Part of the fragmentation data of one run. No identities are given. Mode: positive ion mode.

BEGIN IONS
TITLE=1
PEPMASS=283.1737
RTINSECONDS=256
103.077 71
107.050 999
108.052 133
121.027 77
133.068 145
147.081 174
189.125 316
190.135 151
231.147 71
243.092 68
247.251 80
262.130 77
264.223 68
283.170 296
END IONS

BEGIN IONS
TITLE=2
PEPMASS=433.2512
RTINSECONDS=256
97.103 61
171.102 77
172.102 71
189.111 101
227.128 779
228.128 113
245.139 370
246.140 71
397.220 275
398.221 85
415.231 999
416.237 174
417.243 95
433.257 55
END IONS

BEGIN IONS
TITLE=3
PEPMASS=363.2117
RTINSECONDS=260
123.038 425
143.113 446
155.103 425
163.073 425
165.127 404
173.129 404
216.767 404
219.096 383
221.117 617
243.108 425
252.202 425
257.181 531
363.208 999
END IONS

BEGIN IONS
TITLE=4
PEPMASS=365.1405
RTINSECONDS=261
115.053 43
116.933 45
147.115 47
182.110 43
193.089 50
237.097 58
238.099 41
246.989 45
247.082 41
264.068 47
304.156 47
343.190 54
363.201 52
365.137 999
END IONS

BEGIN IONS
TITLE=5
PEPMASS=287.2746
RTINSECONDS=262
97.071 35
115.052 37
130.054 32
153.030 59
183.067 31
207.169 32
219.088 35
226.217 999
227.219 180
240.070 37
240.230 31
270.243 118
271.244 126
285.277 72
END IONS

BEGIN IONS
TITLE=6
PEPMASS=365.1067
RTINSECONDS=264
127.083 758
135.101 827
141.089 792
165.089 758
245.068 723
249.140 689
251.136 689
295.157 999
308.108 689
308.276 965
331.187 723
347.117 758
347.306 827
363.172 792
END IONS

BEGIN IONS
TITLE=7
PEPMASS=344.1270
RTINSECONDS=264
105.034 214
125.024 170
133.064 209
135.046 288
153.018 999
163.075 357
181.015 354
199.025 196
211.076 140
242.059 189
284.066 196
285.076 373
313.071 500
328.089 260
END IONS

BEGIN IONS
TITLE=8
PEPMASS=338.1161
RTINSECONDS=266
99.080 724
229.190 655
235.154 896
257.267 689
264.990 655
279.029 999
294.092 827
314.926 655
323.082 655
END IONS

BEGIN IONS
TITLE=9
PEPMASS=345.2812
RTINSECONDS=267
100.077 56
105.033 85
106.037 66
107.088 53
163.075 318
164.078 140
190.056 58
226.217 999
227.219 98
259.120 64
282.160 53
332.745 66
343.114 72
343.187 56
END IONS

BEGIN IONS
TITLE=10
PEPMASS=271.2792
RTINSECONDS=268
240.233 999
241.236 199
254.247 189
255.254 33
END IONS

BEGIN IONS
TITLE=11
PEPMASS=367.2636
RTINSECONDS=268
137.096 51
147.079 59
203.145 56
227.927 54
243.095 59
292.931 49
365.137 999
END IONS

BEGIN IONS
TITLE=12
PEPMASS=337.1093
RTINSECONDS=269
105.036 62
160.122 65
171.113 60
182.102 54
218.932 57
237.109 68
258.103 54
268.934 54
270.102 60
303.301 57
334.728 65
335.192 60
337.105 999
END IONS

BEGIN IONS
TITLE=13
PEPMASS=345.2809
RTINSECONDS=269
105.034 58
163.075 88
226.217 999
227.219 135
299.267 40
END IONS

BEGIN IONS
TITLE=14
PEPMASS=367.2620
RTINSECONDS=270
93.947 64
107.081 61
141.108 70
147.129 61
182.148 70
307.166 70
348.251 76
349.249 94
365.137 999
365.205 52
END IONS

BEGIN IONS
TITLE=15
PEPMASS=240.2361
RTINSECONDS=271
105.033 633
155.106 366
163.076 999
165.076 350
177.128 416
179.004 333
184.212 383
187.067 533
213.036 316
218.109 500
219.194 333
225.136 350
235.066 416
END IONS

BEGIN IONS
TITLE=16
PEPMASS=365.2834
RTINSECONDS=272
105.036 220
126.051 642
135.115 220
157.120 202
240.231 358
262.216 999
277.136 193
283.062 193
307.271 678
308.276 193
321.286 358
346.191 211
348.863 202
362.793 238
END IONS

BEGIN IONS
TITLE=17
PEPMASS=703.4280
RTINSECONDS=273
95.086 50
183.177 66
240.232 955
241.236 199
301.284 999
301.354 56
302.288 302
303.288 78
307.273 66
362.261 50
365.137 56
365.276 215
366.274 46
458.026 50
END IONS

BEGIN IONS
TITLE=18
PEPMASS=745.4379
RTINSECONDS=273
95.089 42
149.096 47
185.101 44
203.108 44
240.233 999
240.757 42
241.236 244
343.295 683
344.299 83
353.962 47
372.735 45
375.226 47
644.699 44
651.618 44
END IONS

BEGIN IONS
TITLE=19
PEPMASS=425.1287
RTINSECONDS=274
105.075 345
155.108 586
165.089 218
185.119 264
195.130 218
240.234 677
354.235 241
366.291 230
395.065 241
397.229 241
399.259 402
410.096 999
423.104 333
423.291 367
END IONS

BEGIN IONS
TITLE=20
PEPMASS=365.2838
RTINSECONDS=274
110.039 162
126.053 197
221.117 150
240.232 999
241.240 132
242.234 144
245.120 144
262.212 221
287.050 150
307.269 574
308.268 191
355.238 138
362.766 281
363.198 144
END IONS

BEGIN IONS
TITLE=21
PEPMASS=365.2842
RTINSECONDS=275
181.055 454
196.073 477
235.890 545
241.230 500
243.107 363
249.071 477
258.132 477
262.214 636
275.072 545
307.267 999
315.194 454
326.209 500
349.202 568
363.246 363
END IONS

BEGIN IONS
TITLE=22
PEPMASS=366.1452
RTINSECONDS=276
84.956 441
95.062 441
101.044 558
109.101 534
122.955 534
128.059 534
131.053 767
163.036 627
180.077 697
250.129 465
305.204 511
315.166 651
326.066 999
344.200 534
END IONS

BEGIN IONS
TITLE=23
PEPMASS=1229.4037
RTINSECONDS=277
395.074 156
396.076 56
410.098 114
411.098 45
425.121 999
426.124 217
427.129 48
443.127 45
827.251 552
828.254 205
829.258 106
END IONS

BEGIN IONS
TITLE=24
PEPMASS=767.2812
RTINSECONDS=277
288.291 85
365.135 999
365.274 92
366.140 285
366.205 85
367.121 81
373.096 107
395.073 270
413.237 85
425.120 633
426.122 126
427.134 137
600.340 81
673.083 81
END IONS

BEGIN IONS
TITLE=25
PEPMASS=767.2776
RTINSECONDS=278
148.081 66
179.011 64
335.056 196
365.099 999
365.132 552
366.107 135
366.135 209
367.098 93
368.246 59
395.072 469
396.070 103
410.097 61
425.123 805
426.126 292
END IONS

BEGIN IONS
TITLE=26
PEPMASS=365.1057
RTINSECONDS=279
109.099 399
133.087 399
151.076 418
172.107 363
191.146 363
205.122 436
213.146 381
239.128 363
243.101 418
335.047 654
350.077 999
351.076 472
362.242 399
363.257 399
END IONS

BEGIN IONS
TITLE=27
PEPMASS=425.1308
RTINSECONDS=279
175.094 258
193.122 213
203.148 213
245.940 213
268.888 303
313.220 281
323.139 224
338.170 258
365.096 999
365.306 247
375.245 213
393.262 236
405.126 224
410.102 348
END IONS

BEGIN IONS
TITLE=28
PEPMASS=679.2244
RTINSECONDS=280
177.107 69
231.105 64
261.223 66
323.122 64
335.059 83
335.220 257
337.106 999
338.104 149
365.098 637
365.131 335
366.101 202
366.131 97
665.578 66
676.362 69
END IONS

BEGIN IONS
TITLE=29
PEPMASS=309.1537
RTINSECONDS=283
91.055 540
119.050 458
137.058 775
147.079 482
161.057 446
162.066 799
179.080 494
185.096 952
235.076 517
249.098 470
255.101 588
277.123 999
278.126 881
307.187 540
END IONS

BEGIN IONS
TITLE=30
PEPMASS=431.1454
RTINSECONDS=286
183.027 975
287.056 670
312.058 670
314.075 670
317.063 560
327.053 743
330.028 609
346.062 706
357.064 609
373.056 670
387.067 975
388.079 524
403.102 999
418.128 536
END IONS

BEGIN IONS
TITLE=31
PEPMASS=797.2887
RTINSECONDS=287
141.089 69
361.240 115
365.133 999
366.136 401
367.140 100
425.086 169
426.075 100
455.131 435
456.136 152
486.503 69
625.863 63
643.367 74
667.194 72
788.480 72
END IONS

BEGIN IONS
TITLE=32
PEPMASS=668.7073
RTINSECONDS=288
233.094 299
342.072 299
378.855 311
425.086 402
431.089 597
432.087 324
439.087 506
446.345 311
455.135 999
456.136 467
638.139 454
649.305 467
663.379 337
666.336 843
END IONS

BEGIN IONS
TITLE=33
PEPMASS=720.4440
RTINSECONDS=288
106.087 74
270.280 101
288.290 999
289.294 284
290.307 77
317.060 70
345.060 61
385.094 74
388.068 59
403.104 449
404.105 120
405.114 69
433.149 879
434.151 309
END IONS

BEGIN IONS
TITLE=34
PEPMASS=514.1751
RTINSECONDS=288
133.967 94
135.073 81
147.083 106
158.965 81
204.135 98
229.093 98
331.140 85
425.078 128
449.092 81
453.141 106
455.132 999
456.134 315
477.269 81
502.102 128
END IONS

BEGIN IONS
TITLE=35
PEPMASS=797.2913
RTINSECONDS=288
288.296 99
344.890 86
362.235 89
363.178 121
365.136 999
366.138 239
367.148 96
425.089 99
455.131 552
456.134 134
524.318 86
583.214 86
668.206 86
783.363 105
END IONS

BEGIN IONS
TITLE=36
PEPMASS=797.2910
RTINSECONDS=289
103.061 59
121.103 124
125.091 62
171.118 62
177.112 62
365.137 999
366.141 350
401.967 62
425.084 113
455.128 371
455.230 98
456.133 149
491.511 80
795.397 62
END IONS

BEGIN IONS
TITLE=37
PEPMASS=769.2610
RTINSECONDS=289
141.072 75
159.118 75
288.287 120
325.366 79
333.198 82
335.221 287
336.216 110
337.104 999
338.108 202
425.081 106
426.111 79
455.128 417
456.131 147
483.290 75
END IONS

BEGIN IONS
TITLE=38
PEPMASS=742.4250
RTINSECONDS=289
157.103 97
229.982 110
285.116 102
309.205 97
310.273 601
407.735 114
425.084 390
440.102 114
452.253 93
455.131 999
456.134 165
457.137 119
468.045 97
470.314 106
END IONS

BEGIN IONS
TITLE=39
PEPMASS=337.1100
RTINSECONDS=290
109.103 888
147.124 703
151.096 703
163.077 888
177.994 962
193.133 888
219.138 925
221.185 925
263.113 777
282.273 814
317.291 740
326.896 777
331.238 703
335.227 999
END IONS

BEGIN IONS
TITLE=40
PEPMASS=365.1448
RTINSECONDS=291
101.010 542
110.069 999
113.097 713
125.062 571
141.091 542
156.076 542
161.125 542
218.062 713
219.100 599
287.036 828
320.276 941
327.266 599
339.228 657
350.231 571
END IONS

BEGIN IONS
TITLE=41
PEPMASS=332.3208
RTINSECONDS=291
98.986 150
105.033 72
121.103 46
143.058 51
145.106 53
149.060 249
155.103 46
175.002 46
176.989 46
188.134 77
270.278 48
279.231 84
295.181 48
332.316 999
END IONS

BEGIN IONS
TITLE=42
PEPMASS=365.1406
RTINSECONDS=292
101.952 32
110.070 49
133.091 41
137.098 32
207.140 37
227.216 36
239.058 34
263.084 34
317.200 27
319.028 32
345.171 32
349.260 42
363.214 34
365.136 999
END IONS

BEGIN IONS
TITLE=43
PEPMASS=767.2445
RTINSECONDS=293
365.064 215
366.069 73
380.084 58
395.109 999
396.116 253
397.116 80
END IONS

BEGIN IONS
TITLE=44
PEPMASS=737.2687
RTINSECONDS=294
107.084 73
203.109 64
205.046 61
235.078 64
365.066 234
365.135 999
366.137 229
373.138 73
373.196 95
380.093 75
395.107 491
396.114 140
603.208 70
651.401 67
END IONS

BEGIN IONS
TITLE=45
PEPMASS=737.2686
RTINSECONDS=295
175.110 66
223.029 56
341.212 59
363.206 56
365.068 213
365.133 999
366.065 134
366.139 215
395.112 430
395.160 54
396.112 81
429.022 61
442.711 59
601.729 78
END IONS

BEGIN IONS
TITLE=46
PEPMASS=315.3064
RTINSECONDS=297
105.034 46
116.027 54
123.116 46
134.086 46
149.060 447
150.066 48
254.248 999
255.250 257
277.209 48
280.262 163
281.264 105
290.222 48
298.274 380
299.279 121
END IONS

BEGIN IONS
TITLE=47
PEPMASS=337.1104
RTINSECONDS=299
135.117 474
165.130 500
186.942 474
200.935 550
208.938 625
211.142 500
246.910 675
265.100 599
272.883 649
301.237 550
304.194 525
321.215 500
335.210 999
335.240 774
END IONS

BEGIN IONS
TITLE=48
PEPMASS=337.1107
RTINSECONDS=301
121.108 281
154.011 380
193.122 267
211.089 492
219.088 267
221.961 324
244.026 281
253.138 281
272.099 281
296.127 338
309.170 352
317.191 366
335.182 366
335.220 999
END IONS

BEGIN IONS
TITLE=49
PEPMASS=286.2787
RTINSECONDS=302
107.088 80
119.016 67
131.112 67
147.117 71
226.214 112
238.250 196
250.251 103
253.217 74
268.263 999
269.266 292
270.210 71
270.263 112
284.220 77
286.277 100
END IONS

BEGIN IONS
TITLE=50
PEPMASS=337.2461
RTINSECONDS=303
95.082 182
167.108 182
203.103 173
241.990 173
295.116 182
295.191 182
295.963 182
307.103 245
314.125 263
335.218 173
337.242 999
END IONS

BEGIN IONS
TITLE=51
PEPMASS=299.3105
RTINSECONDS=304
105.036 45
109.099 47
123.115 49
164.930 45
187.154 45
239.163 100
240.230 98
257.246 137
258.248 45
268.263 999
269.268 137
282.279 190
283.286 74
297.287 82
END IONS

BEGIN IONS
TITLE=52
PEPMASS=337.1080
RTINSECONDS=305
121.105 62
133.064 71
145.093 68
148.071 65
167.082 68
185.103 62
228.068 62
335.128 68
335.219 169
337.105 999
END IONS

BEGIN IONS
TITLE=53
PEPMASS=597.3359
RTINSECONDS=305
125.100 621
249.089 648
254.148 648
279.122 621
329.157 675
331.176 864
397.879 594
411.259 594
431.186 729
472.071 621
505.203 729
546.258 594
554.542 594
595.347 999
END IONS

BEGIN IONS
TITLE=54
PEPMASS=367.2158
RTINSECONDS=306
123.078 59
151.079 51
243.096 62
243.120 65
257.066 57
276.207 51
288.179 62
303.155 57
350.265 62
352.217 51
361.289 67
365.136 999
365.223 59
367.210 427
END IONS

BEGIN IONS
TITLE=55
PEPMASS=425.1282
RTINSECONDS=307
102.092 315
167.000 328
226.178 276
260.119 328
311.137 276
356.247 289
395.070 867
403.998 342
408.249 263
410.098 999
410.147 302
411.096 276
422.337 828
423.345 591
END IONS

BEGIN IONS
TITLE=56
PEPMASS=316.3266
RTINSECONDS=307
118.090 215
149.060 999
150.065 408
165.127 226
177.099 236
195.100 279
205.159 226
209.168 226
225.022 247
241.146 226
268.264 387
269.262 397
282.279 365
314.324 892
END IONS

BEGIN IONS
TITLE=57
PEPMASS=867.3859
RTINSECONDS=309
135.078 42
268.265 43
269.264 42
437.190 51
453.168 999
454.173 299
455.167 142
455.280 40
456.168 56
553.330 31
END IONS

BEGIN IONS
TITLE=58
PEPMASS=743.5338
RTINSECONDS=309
119.086 48
268.264 999
269.267 239
270.273 33
328.355 36
329.315 665
330.318 139
331.326 56
371.327 263
372.325 65
433.237 32
741.641 134
END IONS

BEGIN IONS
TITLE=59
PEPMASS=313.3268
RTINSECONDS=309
105.033 219
105.071 238
149.060 685
150.074 247
191.110 209
223.153 276
254.208 228
258.189 200
263.081 200
268.263 999
269.264 323
277.217 209
279.232 590
280.236 257
END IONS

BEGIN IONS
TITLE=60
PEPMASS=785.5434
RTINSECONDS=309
268.264 999
269.266 164
371.327 886
372.329 269
373.332 35
END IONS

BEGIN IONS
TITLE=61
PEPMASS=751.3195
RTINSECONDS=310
135.083 72
152.060 33
333.198 33
337.234 68
413.306 33
415.205 35
419.228 35
437.195 999
438.194 214
439.196 117
453.171 33
468.794 38
584.137 33
634.367 35
END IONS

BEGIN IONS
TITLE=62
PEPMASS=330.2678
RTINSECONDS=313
103.056 75
105.032 172
119.957 81
149.061 374
157.078 75
169.062 78
195.083 81
195.136 81
218.095 78
268.262 999
269.265 247
279.239 88
303.152 78
328.354 231
END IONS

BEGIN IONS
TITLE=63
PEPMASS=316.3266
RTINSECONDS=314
102.090 127
105.033 142
106.049 228
106.087 279
137.131 127
149.060 999
163.076 400
178.129 122
211.151 137
261.221 167
279.233 203
281.210 563
301.178 127
314.275 142
END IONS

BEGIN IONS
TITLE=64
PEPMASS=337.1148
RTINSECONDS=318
111.985 253
145.010 253
205.191 333
272.870 280
314.112 293
321.323 293
326.802 360
331.129 253
335.216 999
END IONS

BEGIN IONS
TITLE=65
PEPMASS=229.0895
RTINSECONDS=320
95.049 71
98.977 56
105.034 193
105.069 49
106.038 81
108.022 126
148.968 58
151.039 501
152.042 135
153.052 49
181.950 148
204.084 56
209.165 49
229.086 999
END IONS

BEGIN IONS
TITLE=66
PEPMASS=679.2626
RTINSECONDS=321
163.074 79
171.118 67
215.028 70
306.059 73
334.102 70
337.106 381
338.109 127
363.119 70
364.737 103
365.134 999
366.139 209
386.044 79
504.725 73
525.147 82
END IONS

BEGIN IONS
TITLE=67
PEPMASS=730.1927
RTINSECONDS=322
105.032 184
149.061 367
160.991 143
179.002 257
285.069 99
415.044 103
416.067 999
417.067 264
420.061 154
434.075 893
435.077 283
436.081 165
550.206 95
572.547 121
END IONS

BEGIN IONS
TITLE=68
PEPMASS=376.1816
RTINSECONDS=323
105.033 298
106.035 43
135.041 45
149.060 999
150.065 169
169.118 52
201.145 52
213.180 41
267.170 55
337.104 38
337.191 45
343.252 76
361.305 52
374.308 45
END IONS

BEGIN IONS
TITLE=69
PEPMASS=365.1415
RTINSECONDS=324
99.044 684
163.077 657
171.115 605
207.114 552
208.137 578
208.964 552
211.090 578
243.103 999
306.094 605
323.163 684
330.164 631
333.249 552
362.235 684
363.161 999
END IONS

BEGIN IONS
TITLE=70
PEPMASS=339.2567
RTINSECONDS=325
337.104 999
END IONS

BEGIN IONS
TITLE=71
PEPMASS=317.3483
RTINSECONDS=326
99.121 64
105.034 221
119.084 61
141.954 99
145.084 66
149.059 999
150.061 328
155.105 76
196.167 64
207.083 66
253.250 76
263.032 64
263.233 109
281.243 109
END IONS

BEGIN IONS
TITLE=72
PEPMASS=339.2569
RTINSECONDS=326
99.083 31
163.077 45
213.087 56
223.171 32
247.124 44
258.112 31
265.130 52
270.141 47
293.124 50
337.104 999
END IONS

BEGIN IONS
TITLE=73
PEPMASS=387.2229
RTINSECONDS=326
130.079 177
135.082 139
171.102 110
173.097 396
191.107 999
192.112 405
237.149 662
238.151 303
254.247 266
282.280 329
318.159 105
323.158 105
369.192 143
385.256 110
END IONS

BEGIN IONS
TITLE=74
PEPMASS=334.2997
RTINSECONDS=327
105.033 274
120.105 75
125.018 75
136.122 63
149.060 999
150.063 209
151.064 72
197.157 72
199.178 95
211.099 101
245.225 75
263.231 104
299.256 119
332.315 277
END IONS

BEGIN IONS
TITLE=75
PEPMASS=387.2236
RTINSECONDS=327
107.048 118
131.051 105
135.083 87
147.079 99
149.026 74
173.094 214
191.106 999
192.112 127
223.070 74
237.148 323
238.149 99
282.279 211
291.243 118
385.230 143
END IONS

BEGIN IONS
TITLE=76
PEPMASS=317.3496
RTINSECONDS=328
99.119 91
100.095 91
105.014 95
105.032 319
141.166 126
149.060 999
150.061 210
165.091 88
177.040 74
223.064 77
253.188 91
264.088 88
277.209 81
283.132 88
END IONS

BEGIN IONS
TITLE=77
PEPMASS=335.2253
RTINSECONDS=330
93.070 207
125.096 180
142.078 180
149.060 999
150.064 630
151.065 171
161.133 207
188.121 207
251.165 378
279.195 207
297.155 225
316.194 180
317.211 207
333.206 243
END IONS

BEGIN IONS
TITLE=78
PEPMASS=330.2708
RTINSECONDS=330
105.033 297
114.101 88
127.069 84
149.060 999
152.112 96
157.103 84
165.128 152
179.144 84
189.108 84
221.153 100
268.262 140
277.215 197
279.229 84
295.230 88
END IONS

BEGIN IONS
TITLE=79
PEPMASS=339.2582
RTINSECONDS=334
106.035 105
115.019 88
141.086 83
141.952 83
159.971 92
163.078 175
181.167 96
194.046 92
212.083 83
253.109 83
296.306 123
305.180 101
337.105 999
337.236 180
END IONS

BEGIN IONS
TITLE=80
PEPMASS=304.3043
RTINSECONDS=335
91.058 62
154.942 45
193.069 45
212.238 167
213.243 58
217.118 49
253.198 54
265.178 45
269.204 56
277.073 45
277.176 51
304.300 999
END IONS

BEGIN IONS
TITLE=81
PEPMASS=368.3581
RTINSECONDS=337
95.084 18
102.089 22
111.085 17
121.103 17
155.109 22
247.123 17
253.011 18
257.088 17
267.169 17
286.121 20
356.213 17
366.140 130
366.421 17
368.353 999
END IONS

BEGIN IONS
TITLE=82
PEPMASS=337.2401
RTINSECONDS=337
110.974 718
119.081 812
141.964 625
273.149 812
295.184 625
298.342 687
319.280 593
329.178 937
335.218 999
END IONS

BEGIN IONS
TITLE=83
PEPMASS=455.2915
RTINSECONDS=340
95.084 181
147.049 172
149.059 207
163.041 172
189.099 198
253.169 172
266.112 999
295.231 181
310.177 172
313.280 198
325.029 189
339.272 189
376.417 224
434.089 336
END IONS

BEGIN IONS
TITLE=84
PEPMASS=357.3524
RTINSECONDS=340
105.032 175
163.075 666
164.981 96
220.931 96
245.217 83
257.117 83
279.235 83
289.125 100
296.295 999
297.298 391
298.201 83
304.156 104
327.183 87
355.285 133
END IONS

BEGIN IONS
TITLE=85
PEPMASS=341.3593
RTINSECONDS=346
93.067 156
105.034 632
163.075 757
173.116 164
187.029 187
212.245 156
247.176 156
278.219 148
294.164 148
296.295 999
297.303 218
309.236 156
323.238 172
334.219 172
END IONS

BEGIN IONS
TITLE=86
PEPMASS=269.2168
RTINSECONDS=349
95.086 78
109.100 78
111.079 93
141.127 85
142.063 89
153.131 93
155.143 85
179.147 104
183.137 193
206.200 115
223.206 999
224.209 249
225.953 82
251.199 82
END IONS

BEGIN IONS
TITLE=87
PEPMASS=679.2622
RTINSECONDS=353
134.088 65
183.093 62
261.059 72
333.180 60
335.192 72
337.105 999
338.109 256
365.137 718
366.136 112
367.131 60
487.348 70
506.262 62
651.546 57
677.333 129
END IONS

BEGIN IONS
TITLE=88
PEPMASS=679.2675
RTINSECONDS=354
133.082 80
190.125 91
209.093 80
333.162 80
337.104 999
338.105 194
338.265 91
339.119 91
341.116 122
365.135 794
366.136 327
445.261 84
456.359 87
677.237 156
END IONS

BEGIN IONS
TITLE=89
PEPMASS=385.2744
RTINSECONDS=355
121.099 208
138.088 643
139.077 191
141.115 165
151.005 174
172.128 191
196.095 999
197.090 182
311.176 208
322.309 304
348.255 182
368.150 174
383.318 174
383.359 391
END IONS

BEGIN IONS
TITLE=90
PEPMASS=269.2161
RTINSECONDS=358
107.085 154
121.101 308
123.117 278
135.117 247
137.132 108
139.079 120
149.133 240
205.197 999
206.199 244
215.180 182
216.184 111
233.193 416
234.193 148
267.156 114
END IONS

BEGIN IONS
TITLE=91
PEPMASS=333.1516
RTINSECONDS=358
105.036 182
115.057 105
123.047 91
129.069 110
149.059 999
155.111 91
201.085 120
240.261 129
248.973 91
249.020 105
253.215 139
267.250 100
291.192 110
331.225 76
END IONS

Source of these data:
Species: Homo sapiens
Acquired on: maXis
Material: skin swab
Data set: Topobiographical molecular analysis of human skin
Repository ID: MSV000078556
